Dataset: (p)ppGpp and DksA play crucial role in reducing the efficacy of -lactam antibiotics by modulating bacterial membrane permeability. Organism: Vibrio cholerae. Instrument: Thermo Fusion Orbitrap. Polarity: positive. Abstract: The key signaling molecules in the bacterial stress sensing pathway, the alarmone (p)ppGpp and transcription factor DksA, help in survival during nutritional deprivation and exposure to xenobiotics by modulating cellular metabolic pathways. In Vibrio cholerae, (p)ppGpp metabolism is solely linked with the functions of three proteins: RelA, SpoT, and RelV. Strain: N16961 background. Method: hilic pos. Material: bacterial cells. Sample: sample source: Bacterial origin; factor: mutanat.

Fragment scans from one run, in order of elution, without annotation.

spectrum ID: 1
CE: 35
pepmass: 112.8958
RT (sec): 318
# m/z (Th)	rel. int.
112.8961	100
82.9192	52
53.9212	48
$$$$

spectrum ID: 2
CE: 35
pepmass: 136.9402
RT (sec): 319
# m/z (Th)	rel. int.
119.0356	100
101.8757	47
81.0702	86
55.0179	45
$$$$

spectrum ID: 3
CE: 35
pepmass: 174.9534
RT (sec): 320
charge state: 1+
# m/z (Th)	rel. int.
157.0272	19
151.9386	19
103.0114	18
100.0760	77
92.9008	100
85.1205	20
56.8906	18
$$$$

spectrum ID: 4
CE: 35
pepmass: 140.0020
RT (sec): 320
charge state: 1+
# m/z (Th)	rel. int.
82.6921	82
78.6389	80
68.9588	100
64.2930	81
56.9605	81
52.9405	86
52.6271	90
50.5081	92
$$$$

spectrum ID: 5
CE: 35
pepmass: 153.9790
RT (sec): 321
# m/z (Th)	rel. int.
147.6779	48
111.4289	54
92.4322	54
88.0490	60
77.4598	47
62.3402	50
61.3919	50
61.3625	55
59.0606	100
$$$$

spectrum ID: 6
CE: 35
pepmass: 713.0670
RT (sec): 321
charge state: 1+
# m/z (Th)	rel. int.
588.0710	40
475.5408	31
358.1322	36
287.0454	63
285.0483	100
283.0515	32
222.0538	29
216.0322	33
179.0413	49
149.8365	32
112.8964	31
$$$$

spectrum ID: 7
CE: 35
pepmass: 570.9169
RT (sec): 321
# m/z (Th)	rel. int.
504.3363	45
482.8016	51
344.2744	43
266.9522	42
200.2084	43
164.1566	40
156.9111	41
112.8962	100
63.0218	46
62.9349	35
$$$$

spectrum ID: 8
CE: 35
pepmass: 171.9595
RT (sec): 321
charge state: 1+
# m/z (Th)	rel. int.
163.7703	46
160.7864	46
146.2753	49
128.8393	47
103.3615	49
101.7505	46
88.6541	41
88.6508	42
86.9059	46
85.1233	58
74.3572	41
73.7743	42
72.0448	100
60.3409	47
$$$$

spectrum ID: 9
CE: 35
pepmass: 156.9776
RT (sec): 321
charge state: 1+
# m/z (Th)	rel. int.
150.0179	61
150.0019	100
149.9937	83
149.9758	93
90.8930	57
60.0581	56
$$$$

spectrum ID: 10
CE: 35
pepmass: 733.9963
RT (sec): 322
# m/z (Th)	rel. int.
360.9789	52
358.9803	82
334.8135	19
307.9746	72
305.9777	100
303.9804	40
199.9706	41
197.9736	35
175.0104	20
114.8930	28
112.8960	36
110.9905	25
108.9931	65
91.9667	56
$$$$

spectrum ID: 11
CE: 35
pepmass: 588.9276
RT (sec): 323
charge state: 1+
# m/z (Th)	rel. int.
565.9144	45
559.3624	40
548.9084	48
547.9001	73
539.3532	35
281.9077	36
242.2153	35
146.9494	32
114.8932	42
112.8960	100
97.0698	36
95.9307	33
90.0085	34
79.1055	32
$$$$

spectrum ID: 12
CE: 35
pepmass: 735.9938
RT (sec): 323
# m/z (Th)	rel. int.
733.1254	35
617.2142	41
522.8087	36
360.9784	61
358.9800	54
313.3646	37
311.2325	34
307.9740	100
305.9778	60
199.9709	44
112.8961	77
108.9933	89
107.8540	33
53.9504	32
$$$$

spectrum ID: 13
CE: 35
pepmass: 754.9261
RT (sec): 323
# m/z (Th)	rel. int.
469.3070	20
381.9081	36
379.9105	63
328.9026	46
326.9073	55
220.9003	45
218.9026	33
150.0015	26
149.9930	27
149.9767	21
149.9693	20
129.9226	68
114.8935	33
112.8961	100
$$$$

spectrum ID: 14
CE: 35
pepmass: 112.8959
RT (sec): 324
# m/z (Th)	rel. int.
112.8962	100
88.8705	63
76.8744	55
$$$$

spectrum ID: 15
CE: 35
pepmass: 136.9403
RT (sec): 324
# m/z (Th)	rel. int.
119.0357	100
$$$$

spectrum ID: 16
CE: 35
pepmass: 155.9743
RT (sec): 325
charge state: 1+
# m/z (Th)	rel. int.
122.4829	28
114.0917	100
105.7787	29
67.7030	26
$$$$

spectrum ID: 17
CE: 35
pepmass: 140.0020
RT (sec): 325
# m/z (Th)	rel. int.
80.0894	99
67.0536	98
59.0413	92
57.0661	100
$$$$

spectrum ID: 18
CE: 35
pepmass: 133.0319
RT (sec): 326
# m/z (Th)	rel. int.
87.0266	23
86.0968	100
61.0108	18
52.0175	21
$$$$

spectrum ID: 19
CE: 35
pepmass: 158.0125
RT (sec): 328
# m/z (Th)	rel. int.
98.9041	69
85.9528	84
71.0208	71
58.0654	100
$$$$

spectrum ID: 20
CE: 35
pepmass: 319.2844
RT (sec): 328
# m/z (Th)	rel. int.
233.1477	10
159.9018	12
112.8963	100
103.0758	13
75.1074	13
$$$$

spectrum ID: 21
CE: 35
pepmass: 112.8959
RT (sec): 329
# m/z (Th)	rel. int.
112.8962	100
99.9765	32
62.0166	27
61.0029	25
$$$$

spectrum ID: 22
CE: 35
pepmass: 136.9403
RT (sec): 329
# m/z (Th)	rel. int.
119.0354	100
105.0755	52
81.0703	74
$$$$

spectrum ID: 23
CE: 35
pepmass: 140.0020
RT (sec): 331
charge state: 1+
# m/z (Th)	rel. int.
120.2177	89
113.9761	76
113.4353	84
70.7743	92
69.0341	100
63.0180	81
62.5322	84
50.8889	79
50.4064	75
$$$$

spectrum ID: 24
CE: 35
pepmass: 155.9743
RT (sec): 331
# m/z (Th)	rel. int.
114.0917	100
95.8706	24
95.0607	31
59.0606	73
$$$$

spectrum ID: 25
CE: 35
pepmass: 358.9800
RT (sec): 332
# m/z (Th)	rel. int.
358.9821	56
330.8574	18
298.2675	18
268.0176	18
229.9739	29
116.0536	100
112.8960	18
88.0219	61
67.0274	15
66.9635	16
$$$$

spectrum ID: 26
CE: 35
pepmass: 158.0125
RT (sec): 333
# m/z (Th)	rel. int.
100.9674	51
70.0654	100
58.0655	50
$$$$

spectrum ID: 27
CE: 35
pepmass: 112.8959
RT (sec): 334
# m/z (Th)	rel. int.
112.8961	100
82.8445	37
67.2026	34
66.8103	32
62.2637	37
59.6781	39
$$$$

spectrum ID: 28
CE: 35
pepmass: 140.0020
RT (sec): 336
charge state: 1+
# m/z (Th)	rel. int.
130.0875	52
98.9846	100
69.0337	54
62.9807	53
$$$$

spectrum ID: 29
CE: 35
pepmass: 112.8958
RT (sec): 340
# m/z (Th)	rel. int.
112.8960	100
102.6500	39
101.3874	39
99.8190	37
93.3839	44
81.5881	36
75.8186	38
72.4567	46
69.2544	39
66.8607	38
60.8383	41
55.6654	43
52.6855	43
52.5173	46
$$$$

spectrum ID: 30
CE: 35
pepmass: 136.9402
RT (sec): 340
# m/z (Th)	rel. int.
123.9315	70
119.0357	100
$$$$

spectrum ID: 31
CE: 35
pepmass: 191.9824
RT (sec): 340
# m/z (Th)	rel. int.
185.9805	94
164.4901	79
160.5942	83
132.9041	95
114.2347	94
107.2790	81
71.4530	83
65.4455	85
62.4325	88
57.3835	80
54.3347	81
54.0360	79
52.8315	100
52.1966	88
$$$$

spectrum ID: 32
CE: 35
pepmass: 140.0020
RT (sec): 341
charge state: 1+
# m/z (Th)	rel. int.
103.2443	61
98.9847	84
71.2834	56
69.2460	53
69.0338	100
59.2629	68
$$$$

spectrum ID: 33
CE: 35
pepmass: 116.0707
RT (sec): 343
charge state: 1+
# m/z (Th)	rel. int.
116.0711	12
70.0657	100
$$$$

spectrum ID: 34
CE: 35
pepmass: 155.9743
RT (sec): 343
# m/z (Th)	rel. int.
114.0917	100
96.9549	26
92.0998	27
$$$$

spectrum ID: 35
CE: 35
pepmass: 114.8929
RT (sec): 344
# m/z (Th)	rel. int.
96.0813	31
88.8879	28
79.0545	82
69.0702	100
65.0322	27
55.0546	40
$$$$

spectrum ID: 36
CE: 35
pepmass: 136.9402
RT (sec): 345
# m/z (Th)	rel. int.
125.9127	60
93.0942	69
81.0702	100
53.0755	68
$$$$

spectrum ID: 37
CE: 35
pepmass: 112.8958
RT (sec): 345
# m/z (Th)	rel. int.
112.8961	100
63.0132	24
$$$$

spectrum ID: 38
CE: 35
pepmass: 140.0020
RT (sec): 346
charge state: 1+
# m/z (Th)	rel. int.
97.0641	66
71.0745	58
70.0266	60
69.0339	100
$$$$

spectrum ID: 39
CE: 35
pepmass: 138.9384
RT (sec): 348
# m/z (Th)	rel. int.
131.5638	47
121.0396	69
110.5478	43
79.2959	51
75.7287	53
71.4559	46
69.0338	100
57.3150	60
53.7779	41
52.8370	47
52.7381	46
52.2460	43
$$$$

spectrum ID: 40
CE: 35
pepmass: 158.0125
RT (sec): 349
# m/z (Th)	rel. int.
149.8740	36
120.1316	39
115.0037	38
70.0654	100
58.0654	66
$$$$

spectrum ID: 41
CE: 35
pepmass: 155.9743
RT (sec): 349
# m/z (Th)	rel. int.
115.0954	50
114.0918	100
87.0756	50
58.9350	45
$$$$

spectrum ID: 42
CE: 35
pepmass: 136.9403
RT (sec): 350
# m/z (Th)	rel. int.
97.2456	71
81.0703	100
62.8227	79
52.3813	94
$$$$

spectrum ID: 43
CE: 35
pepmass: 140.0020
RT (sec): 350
# m/z (Th)	rel. int.
134.3771	83
77.7184	81
69.0338	77
66.4971	73
61.3596	100
56.4455	74
54.1926	78
$$$$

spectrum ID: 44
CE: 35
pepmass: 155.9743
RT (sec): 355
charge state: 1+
# m/z (Th)	rel. int.
153.2660	47
144.6592	49
117.7617	42
114.0917	100
85.8049	37
71.8348	42
71.4710	45
62.4254	37
62.1376	38
61.6341	42
58.4801	41
57.1051	41
$$$$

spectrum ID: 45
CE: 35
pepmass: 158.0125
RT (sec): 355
# m/z (Th)	rel. int.
150.0039	82
149.9960	83
149.9799	68
149.9719	53
149.9642	65
127.9692	36
111.0558	87
83.0604	45
80.0809	45
80.0468	42
70.0655	100
$$$$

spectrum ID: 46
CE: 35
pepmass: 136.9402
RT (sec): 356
# m/z (Th)	rel. int.
81.0704	100
81.0379	81
64.9524	89
64.9505	67
$$$$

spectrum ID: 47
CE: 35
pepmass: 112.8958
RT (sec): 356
# m/z (Th)	rel. int.
112.8962	100
66.0381	55
64.9385	52
$$$$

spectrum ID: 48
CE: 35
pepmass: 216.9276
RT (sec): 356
# m/z (Th)	rel. int.
116.0710	86
87.8651	41
84.0812	67
70.0656	100
52.9281	46
$$$$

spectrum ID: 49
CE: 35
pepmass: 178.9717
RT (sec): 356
# m/z (Th)	rel. int.
173.5478	100
134.9581	49
129.6847	46
89.4744	51
88.1313	44
88.0219	53
83.9077	48
81.8617	41
81.7263	43
75.6953	47
65.8111	42
60.5747	44
55.1984	40
50.1161	43
$$$$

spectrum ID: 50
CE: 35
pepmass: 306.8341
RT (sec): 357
# m/z (Th)	rel. int.
232.9023	100
219.1753	44
157.9521	31
149.0235	48
117.0877	28
114.8938	33
112.8964	50
57.0702	35
$$$$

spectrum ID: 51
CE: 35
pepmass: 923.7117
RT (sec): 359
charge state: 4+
# m/z (Th)	rel. int.
923.7170	88
384.2146	14
271.1299	13
266.1256	9
243.1346	11
228.1348	14
201.0877	14
200.1399	11
200.1034	12
110.0718	81
86.0969	100
83.0608	9
72.0812	27
70.0654	12
$$$$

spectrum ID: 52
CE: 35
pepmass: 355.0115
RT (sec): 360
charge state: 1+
# m/z (Th)	rel. int.
355.0130	100
309.0069	27
294.9920	23
247.0936	26
201.0875	18
160.0608	29
143.0818	17
142.0742	13
132.0658	15
99.0918	9
64.0574	8
56.0498	9
$$$$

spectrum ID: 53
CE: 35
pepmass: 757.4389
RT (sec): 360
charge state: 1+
# m/z (Th)	rel. int.
757.4415	100
626.2365	14
605.7217	16
482.9217	21
422.2292	16
398.2529	18
344.2587	13
308.9217	14
274.0791	14
171.1127	17
143.1184	28
141.9142	13
70.0654	20
$$$$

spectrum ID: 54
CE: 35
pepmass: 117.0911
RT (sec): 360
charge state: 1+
# m/z (Th)	rel. int.
72.0810	62
72.0447	60
70.0654	23
58.0655	100
$$$$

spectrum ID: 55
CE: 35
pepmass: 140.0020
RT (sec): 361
# m/z (Th)	rel. int.
134.5168	83
113.7474	93
95.5972	98
95.2190	89
77.3250	84
70.1057	77
69.7986	79
69.5326	84
69.0337	100
62.6826	86
57.2513	79
55.4676	78
52.7426	89
$$$$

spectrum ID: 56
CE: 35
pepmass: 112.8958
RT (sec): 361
# m/z (Th)	rel. int.
112.8960	100
94.1131	65
71.0826	52
52.0285	55
$$$$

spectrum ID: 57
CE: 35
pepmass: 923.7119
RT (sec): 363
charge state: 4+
# m/z (Th)	rel. int.
1834.9805	10
1019.6456	12
923.7136	74
384.2144	15
355.1737	10
271.1299	11
243.1345	13
228.1349	14
220.8676	11
200.1035	18
110.0718	69
86.0969	100
72.0812	34
70.0654	18
$$$$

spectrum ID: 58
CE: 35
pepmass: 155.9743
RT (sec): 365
# m/z (Th)	rel. int.
133.9880	36
114.0917	100
110.0716	82
55.0129	38
$$$$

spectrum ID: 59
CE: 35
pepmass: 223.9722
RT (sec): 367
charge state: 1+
# m/z (Th)	rel. int.
223.9724	68
184.9108	51
174.2014	51
112.0507	100
98.9758	59
58.0433	69
$$$$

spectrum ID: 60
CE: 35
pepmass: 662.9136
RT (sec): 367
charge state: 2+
# m/z (Th)	rel. int.
662.9164	100
614.3892	2
549.8311	4
301.1883	5
300.1561	3
258.1090	4
244.1664	2
227.1762	7
199.1813	13
187.0718	3
129.1028	8
86.0969	32
84.0813	6
70.0654	3
$$$$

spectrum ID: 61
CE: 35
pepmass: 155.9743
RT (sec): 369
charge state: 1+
# m/z (Th)	rel. int.
152.2607	41
143.6523	41
130.7958	36
121.5524	35
114.0916	100
110.0718	99
106.4378	36
102.7352	42
95.5511	49
95.4902	40
94.6559	48
51.3939	38
$$$$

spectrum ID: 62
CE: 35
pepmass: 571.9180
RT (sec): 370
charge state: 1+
# m/z (Th)	rel. int.
545.8376	97
308.1061	89
307.8722	90
231.8836	93
207.2166	85
99.9990	81
54.0560	78
50.0193	100
$$$$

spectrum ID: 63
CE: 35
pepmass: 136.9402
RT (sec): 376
# m/z (Th)	rel. int.
119.0356	100
110.0353	35
67.0294	25
$$$$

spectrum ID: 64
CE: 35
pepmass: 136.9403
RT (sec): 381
# m/z (Th)	rel. int.
121.1085	41
119.0357	100
81.0699	57
55.0294	43
$$$$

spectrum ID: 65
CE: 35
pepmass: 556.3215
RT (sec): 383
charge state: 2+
# m/z (Th)	rel. int.
655.3816	6
556.3240	100
540.3176	9
326.1708	5
298.0539	8
226.1554	10
215.1397	7
197.1291	9
187.1448	6
173.5483	5
129.1026	11
116.0711	22
86.0969	27
70.0654	10
$$$$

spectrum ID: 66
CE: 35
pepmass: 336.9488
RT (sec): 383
# m/z (Th)	rel. int.
336.9509	96
278.2091	32
222.1754	33
156.8859	63
103.0758	56
101.0474	30
85.1016	54
59.0494	100
57.0702	64
$$$$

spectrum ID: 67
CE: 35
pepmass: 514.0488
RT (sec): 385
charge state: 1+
# m/z (Th)	rel. int.
431.1331	3
384.2225	3
358.0032	3
348.4176	3
298.9944	10
254.0200	100
228.0247	3
210.9777	7
70.9766	4
63.9889	3
59.9444	2
$$$$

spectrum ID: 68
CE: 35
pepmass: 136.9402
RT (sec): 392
# m/z (Th)	rel. int.
119.0357	100
103.9527	48
81.0703	72
64.0660	48
54.9723	48
$$$$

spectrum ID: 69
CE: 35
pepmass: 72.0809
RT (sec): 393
# m/z (Th)	rel. int.
72.0812	100
68.4032	9
$$$$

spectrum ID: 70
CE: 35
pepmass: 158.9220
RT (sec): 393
# m/z (Th)	rel. int.
148.1865	28
138.1098	30
84.8762	25
83.0147	27
82.0857	28
72.0559	100
54.0671	28
$$$$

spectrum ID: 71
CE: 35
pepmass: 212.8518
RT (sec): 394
# m/z (Th)	rel. int.
212.8528	100
204.0968	27
163.1601	26
150.0086	27
149.9999	28
149.9665	25
128.8453	26
103.9420	30
78.0900	27
77.0584	29
74.0888	28
$$$$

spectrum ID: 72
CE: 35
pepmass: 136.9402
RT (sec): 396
# m/z (Th)	rel. int.
119.0354	67
97.1230	67
81.0699	100
$$$$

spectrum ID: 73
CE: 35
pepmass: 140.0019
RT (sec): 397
# m/z (Th)	rel. int.
105.5309	87
98.9846	100
91.6606	87
78.9108	82
76.4306	80
73.6880	86
69.7225	81
66.7874	78
65.0622	93
58.8339	78
57.2360	75
$$$$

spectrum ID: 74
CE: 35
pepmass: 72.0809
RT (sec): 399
# m/z (Th)	rel. int.
72.0812	100
68.3145	10
65.4486	10
60.4501	10
52.0151	9
51.1199	11
50.5406	11
$$$$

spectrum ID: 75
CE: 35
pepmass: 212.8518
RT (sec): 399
# m/z (Th)	rel. int.
212.8526	100
188.2179	22
88.9150	23
50.0755	20
$$$$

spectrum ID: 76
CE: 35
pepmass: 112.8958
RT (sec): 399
# m/z (Th)	rel. int.
97.0704	100
88.8613	98
69.9998	99
$$$$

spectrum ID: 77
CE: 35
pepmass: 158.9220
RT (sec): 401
# m/z (Th)	rel. int.
127.1675	97
98.0963	87
87.9606	80
72.0810	96
72.0447	100
$$$$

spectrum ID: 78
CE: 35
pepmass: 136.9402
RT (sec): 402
# m/z (Th)	rel. int.
119.0356	100
86.0888	53
81.0703	93
80.8816	53
74.9632	49
59.9721	58
$$$$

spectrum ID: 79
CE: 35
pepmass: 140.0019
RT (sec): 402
# m/z (Th)	rel. int.
133.9324	100
132.6344	93
121.2982	81
99.4284	81
82.5644	99
70.7477	84
67.2060	90
66.9212	79
55.0854	83
$$$$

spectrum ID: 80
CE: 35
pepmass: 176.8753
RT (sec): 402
# m/z (Th)	rel. int.
176.8763	100
92.5813	46
58.6211	41
$$$$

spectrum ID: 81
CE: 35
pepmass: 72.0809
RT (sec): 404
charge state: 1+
# m/z (Th)	rel. int.
72.0812	100
65.3537	7
64.8722	6
52.4979	5
51.1826	5
$$$$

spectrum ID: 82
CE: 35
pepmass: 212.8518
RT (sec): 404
# m/z (Th)	rel. int.
212.8530	100
148.9719	25
94.9300	25
66.0875	18
50.0249	20
$$$$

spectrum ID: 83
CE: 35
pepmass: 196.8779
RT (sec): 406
# m/z (Th)	rel. int.
196.8788	31
180.5445	5
173.9853	19
155.9749	100
150.9693	30
150.0052	5
149.9967	7
149.9808	5
132.9588	93
114.9481	8
111.9850	45
97.3334	6
72.9374	13
70.9582	26
$$$$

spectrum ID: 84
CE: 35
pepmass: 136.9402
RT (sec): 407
# m/z (Th)	rel. int.
119.0355	100
94.0402	44
91.9188	34
89.0121	37
67.9865	39
62.0425	34
$$$$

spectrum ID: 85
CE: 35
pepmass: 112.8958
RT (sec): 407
# m/z (Th)	rel. int.
85.0657	86
72.0810	100
72.0728	93
$$$$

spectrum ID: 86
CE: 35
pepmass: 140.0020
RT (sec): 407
# m/z (Th)	rel. int.
107.0267	74
81.1143	79
77.9520	86
69.0338	100
$$$$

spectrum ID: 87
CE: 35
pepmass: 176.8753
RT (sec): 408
# m/z (Th)	rel. int.
176.8759	100
146.8935	37
62.0574	37
60.9826	38
59.0133	32
$$$$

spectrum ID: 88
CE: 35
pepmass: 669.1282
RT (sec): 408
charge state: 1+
# m/z (Th)	rel. int.
625.5302	60
580.2947	68
460.1717	63
321.0634	100
303.0527	61
190.8174	69
129.0011	64
127.0558	60
108.0074	71
106.9226	57
$$$$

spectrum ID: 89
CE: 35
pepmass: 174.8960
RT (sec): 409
# m/z (Th)	rel. int.
160.0962	10
120.0272	10
114.9118	10
101.0794	13
100.0762	100
95.8636	9
77.9506	11
$$$$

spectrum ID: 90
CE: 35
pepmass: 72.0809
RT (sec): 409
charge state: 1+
# m/z (Th)	rel. int.
72.0812	100
69.9735	5
65.1940	6
63.5690	6
61.5062	5
$$$$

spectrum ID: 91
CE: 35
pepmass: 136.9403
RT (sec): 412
# m/z (Th)	rel. int.
119.0360	69
115.8872	63
109.8601	67
81.0702	100
$$$$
